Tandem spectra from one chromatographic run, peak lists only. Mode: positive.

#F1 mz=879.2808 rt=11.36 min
172.1167 [19]
471.1060 [100]
472.1063 [19]
473.1048 [57]
474.1049 [12]
475.0981 [6]

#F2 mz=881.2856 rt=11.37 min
172.1162 [25]
471.1057 [100]
472.1119 [26]
473.1035 [71]
474.1057 [11]
475.0984 [12]

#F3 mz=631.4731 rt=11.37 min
149.0435 [3]
171.0103 [3]
175.1503 [2]
178.9856 [2]
179.0841 [2]
181.0435 [2]
193.0038 [3]
206.9993 [3]
208.0377 [3]
215.1712 [3]
220.0611 [2]
230.9022 [2]
261.0815 [3]
265.2014 [2]
285.8484 [2]
308.2982 [4]
327.2400 [2]
339.2919 [3]
355.0929 [5]
355.2884 [2]
356.0750 [5]
357.0599 [3]
401.1807 [3]
403.3022 [2]
407.2221 [3]
628.5897 [2]
629.5460 [2]
631.4756 [100]

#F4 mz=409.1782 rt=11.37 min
149.0281 [8]
165.0181 [8]
172.1174 [100]
174.9900 [9]
177.0645 [8]
179.1112 [8]
181.0925 [15]
183.0233 [16]
189.9882 [11]
196.1210 [14]
197.1180 [10]
198.9927 [12]
201.1719 [10]
204.0870 [52]
205.0805 [10]
209.0116 [10]
215.1837 [12]
236.1806 [8]
243.0317 [9]
271.2196 [8]
312.0252 [7]
328.2741 [9]
354.2216 [8]
374.2115 [8]
385.2181 [7]
405.3981 [10]
406.2396 [12]
407.2565 [50]

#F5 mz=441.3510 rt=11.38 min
158.9574 [56]
166.0784 [65]
168.9912 [64]
169.0180 [70]
171.0081 [59]
172.9778 [57]
178.0832 [56]
186.0478 [60]
187.0257 [87]
187.0511 [58]
188.0271 [87]
198.0285 [52]
203.0371 [55]
212.0572 [100]
214.1600 [58]
223.1045 [62]
233.2261 [80]
238.9501 [66]
265.1397 [67]
289.1530 [57]
307.1012 [83]
315.1314 [63]
315.1812 [60]
331.1228 [93]
338.1893 [59]
343.0276 [53]
354.1481 [58]
388.3108 [62]

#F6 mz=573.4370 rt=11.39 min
184.0789 [6]
197.1380 [4]
216.9254 [5]
221.1332 [4]
225.0590 [6]
227.2009 [5]
247.2574 [6]
269.2680 [5]
271.1413 [4]
273.1823 [5]
277.2130 [7]
284.8242 [6]
299.2224 [5]
325.1606 [5]
349.3420 [5]
388.1974 [5]
411.3193 [5]
411.3524 [5]
411.9492 [4]
435.3405 [6]
436.4204 [6]
477.1323 [5]
502.4629 [13]
502.5286 [5]
571.2823 [8]
571.3920 [4]
571.5125 [4]
573.4333 [100]

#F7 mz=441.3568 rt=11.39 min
151.1559 [4]
161.0152 [5]
165.0917 [5]
173.0534 [6]
174.0061 [7]
176.9975 [4]
184.0739 [8]
187.0067 [5]
187.1493 [4]
189.0194 [7]
192.9427 [5]
200.0455 [5]
207.0583 [4]
217.1565 [5]
233.9116 [6]
235.0144 [5]
249.0466 [5]
264.0737 [5]
277.9404 [8]
290.0114 [4]
313.9307 [5]
315.1465 [5]
336.1786 [6]
352.6670 [5]
365.3907 [5]
371.2700 [5]
389.1795 [4]
441.3582 [100]

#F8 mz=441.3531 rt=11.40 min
149.9001 [1]
152.9974 [2]
160.0010 [2]
168.0218 [2]
169.0146 [2]
173.0179 [2]
173.9580 [2]
179.0407 [1]
183.9899 [1]
184.0831 [1]
208.0200 [2]
225.0580 [2]
226.9094 [1]
233.0480 [1]
234.1957 [1]
259.1395 [2]
270.2174 [1]
283.2811 [2]
293.9637 [2]
297.2715 [1]
313.1060 [2]
330.8906 [2]
358.1922 [1]
373.0473 [2]
412.2835 [1]
424.2800 [2]
439.4872 [1]
441.3553 [100]

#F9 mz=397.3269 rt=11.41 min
145.0175 [100]
156.9830 [52]
162.9742 [46]
164.1098 [48]
167.0331 [43]
174.0152 [42]
175.0014 [43]
189.0114 [43]
191.0001 [60]
191.9990 [54]
195.0709 [80]
207.0679 [48]
210.0446 [57]
221.8779 [41]
226.9504 [42]
237.0883 [43]
259.8833 [42]
266.0131 [42]
286.1529 [61]
287.0044 [47]
291.8813 [54]
293.1471 [54]
294.1694 [63]
309.2750 [45]
310.1548 [59]
336.1731 [49]
339.2086 [42]
349.2522 [43]

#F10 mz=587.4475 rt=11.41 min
144.9531 [2]
171.9897 [2]
173.1253 [5]
177.0459 [4]
186.0574 [3]
190.0430 [3]
193.0079 [3]
210.9635 [3]
247.1140 [3]
263.1063 [3]
283.2713 [5]
285.3020 [3]
307.9462 [3]
313.8357 [3]
313.8590 [2]
336.2702 [2]
338.1555 [2]
338.2722 [3]
350.2646 [3]
355.2968 [3]
371.9175 [2]
390.9750 [3]
420.9321 [3]
431.1340 [3]
453.0156 [2]
517.2023 [2]
584.0728 [2]
587.4508 [100]

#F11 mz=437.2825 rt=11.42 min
145.9624 [61]
152.0059 [67]
153.0702 [56]
155.0866 [60]
157.0157 [61]
159.0315 [59]
167.0419 [64]
173.0286 [63]
177.8879 [60]
178.0732 [77]
181.0222 [63]
184.1163 [71]
185.0060 [76]
189.0154 [66]
204.0912 [79]
208.0533 [60]
210.9948 [56]
261.1105 [67]
261.1320 [63]
299.2233 [56]
304.1158 [66]
314.1312 [77]
322.1155 [80]
346.2159 [61]
365.3027 [57]
395.2899 [64]
396.2580 [81]
435.2136 [100]

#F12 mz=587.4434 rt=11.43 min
155.1453 [82]
167.1142 [86]
176.9978 [51]
178.1336 [87]
184.0717 [71]
187.0908 [57]
211.1076 [57]
225.9017 [52]
235.1080 [55]
245.8480 [52]
283.0369 [53]
290.2045 [73]
298.2783 [73]
304.2572 [79]
305.1099 [100]
318.2504 [95]
319.2523 [58]
333.2110 [66]
336.7744 [49]
349.1502 [66]
355.2284 [52]
382.0457 [53]
430.1359 [57]
468.1176 [52]
505.3508 [65]
516.4646 [49]
535.4596 [49]
585.3911 [83]

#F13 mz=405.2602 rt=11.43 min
145.0044 [5]
154.0754 [4]
155.0833 [5]
156.0891 [4]
169.0446 [5]
173.0227 [4]
173.0780 [5]
177.0679 [5]
178.0792 [19]
179.0855 [6]
179.1033 [5]
180.0784 [15]
181.0871 [10]
182.0210 [4]
194.0939 [5]
196.1099 [30]
197.1087 [6]
197.1397 [5]
200.1006 [4]
213.0193 [4]
237.0091 [5]
261.0825 [4]
274.1044 [5]
284.2607 [5]
293.1296 [11]
387.2462 [4]
390.2065 [5]
405.2650 [100]

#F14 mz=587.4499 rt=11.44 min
144.9923 [3]
146.0892 [3]
148.9734 [3]
163.1417 [3]
165.9803 [3]
174.1421 [3]
175.0432 [5]
191.0240 [3]
219.1747 [3]
220.1972 [3]
235.0406 [4]
242.1398 [3]
261.0301 [3]
268.1805 [3]
281.0745 [3]
290.2249 [4]
291.2303 [3]
292.2261 [7]
306.8763 [3]
307.3068 [3]
318.2019 [3]
327.2610 [3]
330.1922 [3]
383.3027 [3]
425.1730 [3]
531.4090 [4]
585.4247 [3]
587.4495 [100]

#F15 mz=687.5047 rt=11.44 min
145.1098 [6]
177.9291 [6]
179.0260 [9]
204.0611 [11]
225.0623 [9]
226.1118 [6]
229.1732 [8]
249.1491 [9]
256.8335 [10]
271.8000 [6]
283.2842 [9]
318.2461 [8]
327.9751 [8]
328.7131 [7]
332.1292 [6]
337.2392 [12]
347.7023 [8]
415.7581 [7]
427.2477 [6]
464.2130 [7]
467.1159 [8]
476.8138 [11]
505.3441 [7]
581.3973 [8]
650.4866 [8]
685.4044 [10]
685.4565 [29]
687.5007 [100]

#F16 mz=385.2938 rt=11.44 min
144.9524 [5]
144.9997 [6]
145.9460 [8]
166.9698 [4]
172.1188 [8]
173.1240 [5]
174.0237 [5]
180.9455 [5]
181.0682 [5]
183.0139 [7]
184.0244 [11]
187.9724 [8]
199.0524 [6]
201.9416 [16]
204.0845 [6]
253.9352 [5]
273.0890 [5]
281.3110 [8]
282.0586 [5]
291.1066 [5]
299.1538 [6]
324.3315 [9]
343.1629 [5]
359.3425 [5]
367.1586 [5]
383.2743 [7]
383.3148 [7]
385.2973 [100]

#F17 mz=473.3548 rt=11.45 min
172.1160 [100]
173.1203 [15]
174.1124 [6]
288.0315 [5]
471.1017 [4]
471.3674 [5]

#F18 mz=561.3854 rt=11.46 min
154.9923 [32]
161.0165 [30]
221.1533 [31]
282.2751 [100]
321.3253 [30]
423.3096 [44]
423.3369 [39]
440.4200 [31]
544.1271 [37]
559.1413 [35]
559.4205 [67]
559.5103 [74]

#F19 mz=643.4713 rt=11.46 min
168.9690 [2]
169.0322 [2]
213.1133 [2]
232.1327 [2]
256.9389 [2]
283.2664 [4]
321.1513 [2]
328.8449 [2]
334.2355 [2]
336.8524 [2]
343.3543 [3]
364.2616 [2]
395.3076 [2]
395.4201 [3]
409.7524 [2]
448.4654 [2]
467.7990 [2]
471.1723 [3]
478.8102 [2]
516.8646 [2]
574.4083 [3]
612.9153 [2]
640.3885 [3]
640.4769 [2]
641.3605 [6]
641.4386 [5]
641.5020 [5]
643.4775 [100]

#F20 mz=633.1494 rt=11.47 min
147.0794 [9]
176.9849 [12]
177.1266 [11]
184.0725 [9]
196.0057 [10]
207.0341 [9]
209.1283 [10]
215.0294 [9]
224.0316 [10]
227.0493 [9]
237.1086 [10]
241.0516 [9]
261.1490 [9]
265.1735 [11]
269.9955 [10]
283.2610 [9]
294.9557 [12]
299.2189 [11]
300.0711 [19]
331.1980 [9]
337.2389 [11]
372.0049 [13]
411.3305 [13]
429.0943 [10]
475.2658 [11]
631.4750 [100]
631.5762 [19]
633.1566 [69]

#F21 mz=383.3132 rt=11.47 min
153.0296 [57]
155.9827 [42]
159.9949 [48]
163.0121 [53]
165.0189 [39]
172.0047 [55]
173.0107 [56]
176.0005 [61]
178.9555 [65]
179.9373 [100]
185.0012 [46]
186.9837 [44]
189.0042 [41]
201.0116 [42]
201.9358 [40]
202.0325 [48]
205.0616 [43]
217.8897 [43]
219.0567 [58]
223.0665 [43]
225.1767 [46]
239.0385 [45]
285.1434 [59]
294.3493 [44]
338.3284 [43]
352.1995 [45]
375.1326 [62]
383.3183 [98]

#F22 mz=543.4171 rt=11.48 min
154.9985 [57]
170.0145 [37]
173.0189 [45]
176.1186 [100]
185.0363 [37]
205.9843 [44]
210.1522 [52]
225.0822 [36]
225.1114 [51]
241.9605 [37]
248.9088 [38]
252.9765 [45]
256.2653 [83]
257.2691 [62]
270.1618 [42]
277.9973 [53]
283.2642 [70]
311.2834 [44]
312.3078 [90]
317.1238 [38]
343.1187 [45]
353.1756 [39]
355.2940 [38]
370.1728 [42]
424.3156 [38]
541.3303 [38]
541.5385 [79]
541.5696 [78]

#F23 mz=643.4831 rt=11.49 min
161.0554 [7]
162.1212 [7]
169.9640 [6]
172.1133 [11]
172.1409 [10]
203.0461 [10]
247.9370 [7]
278.1969 [8]
283.2700 [21]
284.2654 [7]
304.1497 [8]
335.3372 [10]
359.0763 [7]
362.1781 [7]
363.0677 [8]
385.8381 [9]
400.9653 [8]
413.7700 [8]
447.2949 [9]
449.8705 [7]
452.9364 [7]
525.3392 [8]
527.1934 [7]
640.4319 [12]
641.3491 [7]
641.4191 [13]
641.9462 [8]
643.4788 [100]

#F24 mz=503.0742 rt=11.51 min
156.0137 [4]
157.1194 [5]
172.1173 [100]
173.1177 [12]
197.9980 [4]
276.9892 [4]
352.4315 [4]
478.3008 [5]
501.3695 [49]
501.4471 [9]

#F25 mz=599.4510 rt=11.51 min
151.8671 [6]
155.1432 [4]
157.0467 [4]
184.9213 [4]
191.1776 [4]
197.0999 [4]
198.0453 [5]
234.0345 [4]
252.8468 [4]
278.2321 [4]
293.1691 [5]
298.0428 [4]
307.2230 [4]
321.2063 [4]
328.1794 [5]
328.9107 [4]
343.0045 [4]
383.3130 [4]
395.0504 [4]
418.3107 [4]
419.4117 [4]
422.2675 [5]
506.3253 [4]
528.4671 [4]
557.4424 [5]
597.3420 [7]
597.4491 [4]
599.4517 [100]

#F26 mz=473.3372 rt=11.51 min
172.1165 [100]
173.1188 [16]
174.1089 [9]
286.0329 [5]
288.0375 [5]
471.3972 [6]

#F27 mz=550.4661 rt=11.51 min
149.9663 [55]
150.9751 [66]
155.0009 [81]
167.9648 [57]
177.1143 [59]
179.0241 [62]
184.0765 [54]
188.0066 [58]
229.1171 [54]
248.9000 [88]
259.1425 [53]
263.1586 [55]
277.9248 [54]
280.1362 [61]
281.0031 [59]
304.2501 [55]
316.7779 [63]
332.8884 [80]
338.1561 [63]
355.2007 [77]
359.9115 [68]
369.2523 [61]
377.0588 [54]
423.3180 [89]
467.7962 [62]
534.1525 [100]
547.3629 [57]
548.3925 [55]

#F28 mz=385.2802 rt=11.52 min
147.9836 [43]
157.0132 [30]
158.0348 [33]
161.0391 [39]
165.1036 [30]
169.9827 [34]
171.9864 [32]
172.1097 [70]
173.9779 [37]
174.0108 [36]
179.0751 [30]
185.0182 [31]
188.0063 [29]
201.9435 [83]
215.9543 [30]
236.0609 [41]
244.0021 [43]
253.1902 [39]
260.9315 [34]
268.0982 [36]
271.9127 [30]
291.8946 [35]
294.3093 [35]
294.3297 [39]
307.1840 [49]
310.3106 [56]
324.3409 [100]
383.2866 [39]

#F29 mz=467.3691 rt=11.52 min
144.9769 [1]
155.0291 [1]
172.1177 [12]
172.1447 [2]
186.9515 [1]
195.0354 [1]
195.0538 [1]
197.1444 [1]
203.0820 [1]
207.0631 [1]
208.0807 [1]
211.2123 [1]
212.0300 [1]
213.0404 [1]
228.0537 [1]
229.0513 [2]
236.9825 [1]
247.0491 [1]
255.0846 [1]
277.2385 [1]
300.0531 [1]
313.1931 [1]
351.8882 [1]
425.2102 [1]
437.1162 [1]
448.8274 [1]
465.2852 [1]
467.3726 [100]

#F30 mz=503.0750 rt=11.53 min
147.0739 [7]
148.0012 [5]
149.0596 [9]
152.1049 [4]
158.9100 [5]
172.1176 [100]
173.1192 [11]
191.0264 [5]
204.9785 [7]
233.2363 [5]
243.1086 [6]
249.0566 [6]
257.0427 [5]
264.2667 [5]
275.1471 [5]
285.2424 [7]
290.2132 [6]
386.9959 [6]
388.2219 [5]
397.7697 [5]
437.1421 [8]
438.1522 [8]
439.8545 [6]
464.1188 [8]
485.3505 [5]
488.9774 [4]
501.2710 [5]
501.3806 [86]

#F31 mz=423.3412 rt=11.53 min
145.0129 [37]
157.1280 [37]
171.0661 [36]
174.0013 [57]
181.0527 [37]
184.0245 [75]
184.0773 [100]
185.0360 [41]
191.0359 [44]
196.9281 [39]
198.0732 [52]
199.0044 [48]
199.0342 [41]
205.2002 [48]
209.0041 [54]
215.0440 [49]
226.9049 [41]
229.0809 [44]
234.9961 [37]
239.0606 [45]
241.1868 [37]
249.9194 [40]
263.3173 [36]
265.1081 [46]
285.8160 [35]
291.1274 [62]
323.1629 [41]
420.9340 [41]

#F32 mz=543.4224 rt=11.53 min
156.0493 [4]
160.9984 [5]
169.1303 [5]
184.1542 [5]
195.0585 [4]
206.0345 [4]
217.1968 [4]
220.8920 [4]
224.9099 [4]
229.8271 [4]
236.0945 [5]
244.1379 [5]
256.2673 [7]
257.2656 [6]
283.2604 [8]
285.3070 [5]
298.3521 [5]
311.2901 [10]
312.3069 [8]
317.1996 [4]
337.2612 [4]
365.1435 [4]
387.1285 [5]
443.2114 [4]
446.2771 [4]
478.3227 [4]
541.5342 [8]
543.4240 [100]

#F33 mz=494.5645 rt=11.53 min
156.9937 [4]
168.9915 [4]
171.0749 [3]
173.8675 [3]
184.1028 [4]
196.0318 [3]
207.9486 [3]
215.8025 [5]
222.9031 [4]
229.0552 [3]
230.1254 [3]
250.1733 [3]
265.0333 [6]
274.7997 [3]
290.2340 [3]
298.3468 [5]
302.8478 [4]
311.3013 [4]
318.7980 [6]
321.8248 [4]
363.8733 [3]
375.1983 [4]
381.2262 [4]
384.8286 [4]
397.8082 [3]
437.1808 [4]
492.7921 [4]
494.5639 [100]

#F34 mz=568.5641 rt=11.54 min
157.0030 [5]
172.0911 [6]
180.0683 [7]
184.0726 [8]
255.2374 [6]
256.2600 [13]
267.1469 [5]
272.1541 [6]
283.2675 [35]
284.0968 [5]
284.2969 [100]
285.2972 [22]
290.1634 [5]
298.2843 [6]
311.2953 [65]
312.3252 [29]
313.3276 [15]
329.3296 [6]
331.1595 [5]
332.2074 [6]
399.1475 [6]
409.0448 [8]
409.3882 [5]
425.2487 [7]
425.7305 [6]
548.0675 [5]
566.3760 [9]
568.5706 [66]

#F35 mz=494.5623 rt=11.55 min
154.1292 [4]
162.8788 [3]
170.0283 [3]
171.0610 [4]
183.0346 [4]
186.0765 [4]
188.0351 [4]
200.8809 [5]
205.1357 [3]
215.1231 [3]
261.8041 [3]
270.3212 [3]
271.3136 [6]
271.8267 [3]
276.1162 [4]
284.1351 [4]
291.9733 [3]
298.3409 [3]
343.8287 [3]
369.6958 [3]
381.7978 [4]
387.0353 [3]
396.7406 [4]
408.7770 [8]
426.7946 [3]
452.9521 [4]
489.8271 [4]
494.5677 [100]

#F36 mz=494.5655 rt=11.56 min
155.0642 [4]
163.9590 [2]
170.1176 [2]
172.8654 [2]
184.9087 [2]
189.8754 [3]
197.1184 [2]
211.0000 [2]
218.0752 [2]
226.8942 [2]
232.0865 [3]
243.2957 [2]
245.8031 [3]
247.0109 [2]
269.0217 [3]
270.3237 [4]
304.9598 [2]
307.0758 [2]
316.7986 [2]
318.7925 [8]
358.1005 [3]
363.7873 [3]
368.8354 [2]
381.8304 [3]
385.3835 [3]
401.2062 [2]
437.2139 [2]
494.5701 [100]

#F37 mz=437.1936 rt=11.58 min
149.0585 [8]
154.9789 [7]
164.1352 [9]
165.0157 [7]
171.1211 [10]
172.1274 [8]
176.9648 [11]
181.0782 [9]
183.0720 [7]
185.0210 [6]
188.0111 [9]
224.1207 [6]
233.0120 [8]
234.2206 [7]
240.0744 [7]
247.0477 [6]
247.0662 [10]
303.1343 [7]
327.1579 [7]
349.3309 [11]
373.2146 [7]
418.3207 [12]
419.2119 [10]
419.2450 [8]
435.1877 [9]
435.2307 [11]
435.3346 [9]
437.1979 [100]

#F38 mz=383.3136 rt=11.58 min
145.0178 [100]
145.0869 [78]
147.0135 [42]
148.0060 [57]
151.0158 [43]
152.9806 [72]
153.9893 [85]
155.0107 [84]
155.9930 [40]
168.9966 [88]
177.0228 [52]
179.9964 [44]
189.0079 [44]
201.0876 [65]
204.1354 [48]
213.9577 [41]
215.9478 [52]
221.0508 [54]
241.9861 [54]
257.0274 [44]
269.1004 [43]
280.2574 [46]
310.3163 [42]
324.3223 [81]
324.3544 [44]
325.3748 [64]
352.2007 [42]
383.3184 [81]

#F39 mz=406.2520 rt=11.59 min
153.0019 [3]
153.0576 [3]
154.0623 [3]
154.0827 [3]
158.0905 [3]
165.0262 [3]
165.0713 [3]
166.0772 [3]
168.0744 [3]
171.0741 [3]
175.0135 [3]
177.0119 [3]
178.0761 [11]
180.0796 [16]
181.0883 [5]
182.0525 [4]
182.0997 [4]
196.1106 [23]
197.1171 [5]
204.0936 [3]
210.1250 [3]
245.1360 [3]
259.2200 [3]
294.1310 [3]
313.1096 [3]
339.1700 [3]
404.2522 [3]
406.2580 [100]

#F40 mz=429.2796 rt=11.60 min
145.9778 [6]
152.9929 [7]
167.1035 [14]
168.0804 [7]
172.0385 [7]
172.1181 [8]
185.1193 [11]
189.0137 [10]
190.0110 [7]
190.9433 [8]
203.0293 [8]
203.1317 [6]
205.0362 [9]
219.0278 [6]
257.0836 [6]
301.0614 [7]
301.1442 [25]
301.1838 [7]
302.1443 [10]
302.2455 [7]
311.2931 [20]
315.1205 [27]
316.1191 [7]
317.1270 [7]
363.1971 [6]
383.3240 [9]
395.2249 [6]
427.2449 [100]

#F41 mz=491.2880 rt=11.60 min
150.1438 [23]
165.0864 [26]
187.9502 [34]
205.1338 [27]
210.1218 [28]
213.7899 [20]
226.0890 [29]
236.9864 [24]
243.0298 [24]
250.1588 [22]
274.2048 [24]
278.1134 [20]
288.1833 [28]
289.1412 [20]
295.2303 [21]
302.2366 [27]
306.2823 [25]
357.3249 [22]
367.7872 [21]
379.1603 [23]
395.8325 [20]
415.8468 [24]
423.3075 [100]
423.3647 [58]
424.3083 [37]
441.8199 [25]
443.3485 [20]
489.3393 [26]

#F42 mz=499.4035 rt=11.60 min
145.9851 [2]
158.0071 [2]
159.0072 [3]
159.9992 [2]
172.0695 [2]
172.1121 [2]
172.1359 [3]
181.0287 [2]
191.9856 [3]
198.1912 [2]
199.8088 [2]
203.0278 [2]
207.0125 [2]
215.0704 [3]
232.0009 [3]
233.0290 [2]
238.0293 [2]
251.9504 [2]
297.1421 [2]
313.0984 [4]
317.0951 [2]
321.2657 [2]
326.2123 [2]
341.1023 [2]
408.3048 [3]
496.3611 [2]
497.3645 [4]
499.3976 [100]

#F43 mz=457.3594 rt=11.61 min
145.0280 [17]
145.8918 [13]
153.0535 [16]
155.0007 [17]
168.9826 [19]
174.0115 [13]
175.1225 [22]
177.1265 [18]
181.0819 [12]
200.2082 [18]
218.0353 [13]
219.1820 [18]
233.8993 [12]
272.8167 [14]
283.2542 [17]
283.9633 [17]
284.2643 [30]
315.1787 [16]
316.2423 [12]
331.1158 [13]
331.2273 [17]
369.0288 [17]
369.2164 [13]
415.3214 [15]
429.1919 [14]
455.3605 [100]
455.4383 [13]

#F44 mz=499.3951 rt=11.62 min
146.9721 [5]
155.0108 [4]
155.9987 [5]
163.1507 [4]
169.0028 [6]
172.1177 [6]
180.9759 [5]
184.0208 [5]
190.0935 [4]
194.0004 [4]
207.1744 [4]
209.0694 [5]
216.0086 [4]
233.0818 [4]
237.0299 [5]
243.0787 [4]
245.1411 [4]
259.1307 [4]
261.0283 [5]
265.0900 [4]
291.9811 [4]
293.2156 [5]
338.1832 [4]
382.2610 [6]
425.2195 [5]
466.3187 [4]
468.1173 [4]
499.3956 [100]

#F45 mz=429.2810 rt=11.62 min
145.0892 [13]
148.9792 [9]
163.1140 [10]
167.1070 [23]
170.0450 [8]
185.0169 [12]
185.1150 [8]
198.0193 [9]
203.1306 [13]
257.2610 [9]
301.1349 [28]
302.1501 [11]
310.1255 [10]
311.2942 [29]
314.2656 [8]
315.1233 [24]
316.1220 [17]
336.2172 [8]
345.1862 [8]
355.2803 [8]
360.9556 [8]
365.1056 [8]
389.0301 [10]
402.2109 [8]
403.0103 [9]
424.1839 [8]
427.2426 [100]
427.3350 [14]

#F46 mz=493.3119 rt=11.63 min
145.0876 [2]
155.0025 [1]
173.8706 [3]
187.9531 [1]
190.8822 [2]
194.1073 [2]
198.7960 [2]
211.1063 [2]
217.8169 [1]
221.0305 [1]
251.9422 [1]
270.3196 [2]
289.7870 [2]
316.8077 [2]
318.7938 [5]
321.8176 [2]
354.3343 [1]
367.8049 [1]
373.1788 [1]
379.8094 [1]
408.7959 [2]
423.3067 [4]
423.3377 [2]
424.3148 [2]
425.8164 [1]
452.3568 [2]
472.8609 [1]
493.3136 [100]

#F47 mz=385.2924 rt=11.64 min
147.0386 [4]
153.9797 [5]
157.0244 [4]
157.1248 [4]
160.9966 [4]
169.9946 [4]
174.0014 [4]
178.9427 [4]
179.9501 [4]
184.0455 [4]
185.9924 [7]
189.0059 [8]
191.0157 [6]
196.1316 [4]
201.9422 [7]
211.9399 [4]
217.1145 [4]
224.1102 [4]
228.1826 [4]
257.0258 [4]
310.3054 [4]
319.1201 [4]
324.3287 [10]
325.3410 [6]
339.3608 [4]
383.2692 [4]
383.3141 [10]
385.2934 [100]

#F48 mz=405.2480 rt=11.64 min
148.9671 [24]
149.0207 [18]
150.9977 [33]
157.1057 [19]
157.9913 [18]
159.0025 [20]
165.1194 [21]
168.0864 [20]
178.0771 [52]
178.1037 [30]
180.0890 [30]
181.0855 [23]
183.0216 [22]
194.0960 [29]
195.1036 [21]
196.1124 [100]
197.1138 [39]
208.1286 [18]
211.1338 [36]
227.2350 [19]
256.1061 [34]
257.1286 [29]
267.2225 [19]
285.1269 [19]
290.1510 [19]
293.1442 [23]
345.1569 [20]
390.1973 [20]

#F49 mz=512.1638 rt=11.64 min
177.1154 [62]
182.8952 [26]
187.9247 [27]
193.9804 [27]
203.0095 [28]
205.1089 [26]
213.2205 [49]
230.0426 [27]
246.8138 [26]
256.2616 [100]
257.2475 [57]
283.2643 [59]
283.2997 [48]
284.2553 [27]
285.1343 [42]
309.2730 [26]
384.3314 [27]
403.1826 [85]
403.2253 [39]
408.7906 [40]
426.8050 [41]
453.7919 [62]
464.1357 [96]
464.1976 [41]
464.2347 [31]
471.1101 [60]
473.1035 [30]
509.5841 [48]

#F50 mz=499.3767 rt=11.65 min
144.9897 [58]
153.1292 [48]
158.9602 [56]
163.9081 [55]
172.1174 [48]
172.1371 [71]
174.8602 [58]
191.9804 [56]
206.0467 [84]
206.1053 [46]
212.2340 [60]
231.7866 [55]
232.1067 [48]
235.1651 [54]
242.0975 [62]
245.8896 [55]
255.2457 [46]
257.0417 [100]
259.0558 [53]
274.1481 [48]
300.1327 [48]
304.0294 [51]
397.1700 [55]
497.3105 [47]
497.3542 [63]

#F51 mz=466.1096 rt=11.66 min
144.9846 [17]
172.1143 [100]
173.1179 [16]
184.0278 [15]
190.9842 [23]
205.0090 [63]
207.0010 [19]
207.0324 [15]
212.9947 [19]
215.0099 [17]
217.0024 [24]
219.0223 [65]
229.0424 [29]
232.0305 [17]
233.0328 [17]
245.0423 [18]
246.0422 [21]
247.0547 [33]
254.0258 [17]
256.0366 [20]
261.0423 [20]
263.0258 [25]
276.0556 [18]
281.0423 [25]
281.0905 [16]
314.3671 [16]
315.1350 [17]
466.1126 [51]

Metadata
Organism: Pseudomonas psychrophila
Study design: Pseudomonas psychrophila JB418 was grown on 10% cheese curd agar and extracted with acetonitrile for LC-MS/MS. Individual biological replicates, a pooled replicate, medium controls and solvent blanks were analysed.
Extract: acetonitrile
Strain: JB418
Medium: 10% cheese curd agar
Method: Bruker compact qTOF, 90% methanol
Title: 20200311 Pseudomonas psychrophila sp JB418 MS2
